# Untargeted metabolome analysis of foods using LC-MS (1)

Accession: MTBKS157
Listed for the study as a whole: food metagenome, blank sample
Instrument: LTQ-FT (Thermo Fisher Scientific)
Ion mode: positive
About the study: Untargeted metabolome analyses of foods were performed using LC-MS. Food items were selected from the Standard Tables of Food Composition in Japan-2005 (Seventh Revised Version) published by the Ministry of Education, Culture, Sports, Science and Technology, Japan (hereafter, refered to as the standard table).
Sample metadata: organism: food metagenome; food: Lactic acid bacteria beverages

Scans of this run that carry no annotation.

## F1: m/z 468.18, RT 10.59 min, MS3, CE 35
{mass=240.0037, height=16 | mass=252.2066, height=6 | mass=270.1241, height=15 | mass=288.0649, height=16 | mass=306.2196, height=100 | mass=402.3122, height=25 | mass=432.2347, height=9 | mass=450.2608, height=47}

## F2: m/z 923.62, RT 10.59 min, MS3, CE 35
{mass=509.3277, height=5 | mass=527.5013, height=7 | mass=629.4651, height=8 | mass=671.2820, height=13 | mass=752.4446, height=20 | mass=761.3768, height=19 | mass=812.3674, height=7 | mass=833.6503, height=14 | mass=834.4311, height=5 | mass=842.3497, height=100 | mass=843.0017, height=85 | mass=863.4944, height=16 | mass=893.7805, height=83 | mass=895.1081, height=12}

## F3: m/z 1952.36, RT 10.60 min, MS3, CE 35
{mass=1851.5015, height=11 | mass=1871.1963, height=14 | mass=1876.7886, height=5 | mass=1879.4395, height=10 | mass=1898.8689, height=100 | mass=1909.5120, height=9 | mass=1930.9709, height=10 | mass=1933.2268, height=10 | mass=1935.5945, height=6 | mass=1947.9417, height=19 | mass=1949.0217, height=27}

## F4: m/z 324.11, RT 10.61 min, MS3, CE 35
{mass=125.8594, height=24 | mass=144.0981, height=22 | mass=162.0558, height=47 | mass=204.1833, height=8 | mass=270.2225, height=16 | mass=280.1313, height=9 | mass=288.0444, height=23 | mass=289.3197, height=8 | mass=306.2026, height=100}

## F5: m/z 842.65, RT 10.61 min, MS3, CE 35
{mass=510.5515, height=21 | mass=689.5715, height=7 | mass=761.6095, height=77 | mass=812.4785, height=100 | mass=833.5969, height=27 | mass=834.4892, height=5}

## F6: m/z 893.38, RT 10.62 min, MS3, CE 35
{mass=509.2186, height=38 | mass=510.0218, height=12 | mass=569.3561, height=12 | mass=703.2311, height=18 | mass=812.3759, height=9 | mass=833.8116, height=100 | mass=863.4995, height=56}

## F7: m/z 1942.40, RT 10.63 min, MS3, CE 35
{mass=1604.0312, height=9 | mass=1750.1990, height=31 | mass=1838.8645, height=26 | mass=1869.9019, height=38 | mass=1873.7803, height=9 | mass=1885.0415, height=10 | mass=1905.1472, height=34 | mass=1908.4377, height=29 | mass=1909.4531, height=19 | mass=1914.3533, height=16 | mass=1915.2827, height=20 | mass=1917.2964, height=12 | mass=1918.6550, height=100 | mass=1919.5176, height=58 | mass=1924.3928, height=75 | mass=1926.6748, height=17 | mass=1927.6023, height=8 | mass=1930.3643, height=23 | mass=1931.3811, height=12 | mass=1933.0432, height=48 | mass=1933.7253, height=10 | mass=1940.2185, height=29}

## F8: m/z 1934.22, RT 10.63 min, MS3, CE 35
{mass=606.3110, height=9 | mass=1607.3682, height=7 | mass=1779.9092, height=18 | mass=1790.7446, height=12 | mass=1830.0796, height=8 | mass=1835.4373, height=13 | mass=1849.0315, height=55 | mass=1852.4370, height=12 | mass=1870.4924, height=16 | mass=1877.2805, height=8 | mass=1888.7361, height=11 | mass=1891.2368, height=9 | mass=1896.1609, height=100 | mass=1900.9966, height=13 | mass=1901.6418, height=8 | mass=1903.9402, height=99 | mass=1905.7102, height=20 | mass=1914.9973, height=67 | mass=1916.0981, height=10 | mass=1917.2156, height=31 | mass=1918.5244, height=22 | mass=1925.8076, height=14}

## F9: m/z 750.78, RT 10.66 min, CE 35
{mass=394.8321, height=5 | mass=462.7861, height=32 | mass=478.7106, height=56 | mass=530.6760, height=25 | mass=546.7658, height=15 | mass=579.2969, height=6 | mass=598.7391, height=63 | mass=614.6693, height=100 | mass=660.8706, height=7 | mass=666.7313, height=38 | mass=682.6337, height=38 | mass=732.6461, height=8}

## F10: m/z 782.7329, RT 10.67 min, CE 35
{mass=410.9794, height=5 | mass=478.7180, height=32 | mass=494.7083, height=35 | mass=510.5208, height=8 | mass=546.7275, height=21 | mass=562.7952, height=38 | mass=578.7151, height=5 | mass=614.6039, height=14 | mass=630.6697, height=100 | mass=646.6308, height=57 | mass=691.8464, height=6 | mass=698.5889, height=96 | mass=714.6148, height=31 | mass=718.7206, height=4}

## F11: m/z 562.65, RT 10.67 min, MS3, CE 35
{mass=274.8491, height=5 | mass=394.8301, height=5 | mass=410.7637, height=43 | mass=426.5046, height=27 | mass=478.7328, height=100 | mass=494.6549, height=31}

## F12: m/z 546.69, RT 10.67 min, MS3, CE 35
{mass=258.6569, height=6 | mass=274.9812, height=16 | mass=394.9213, height=33 | mass=410.7319, height=100 | mass=462.6640, height=77 | mass=478.7698, height=84}
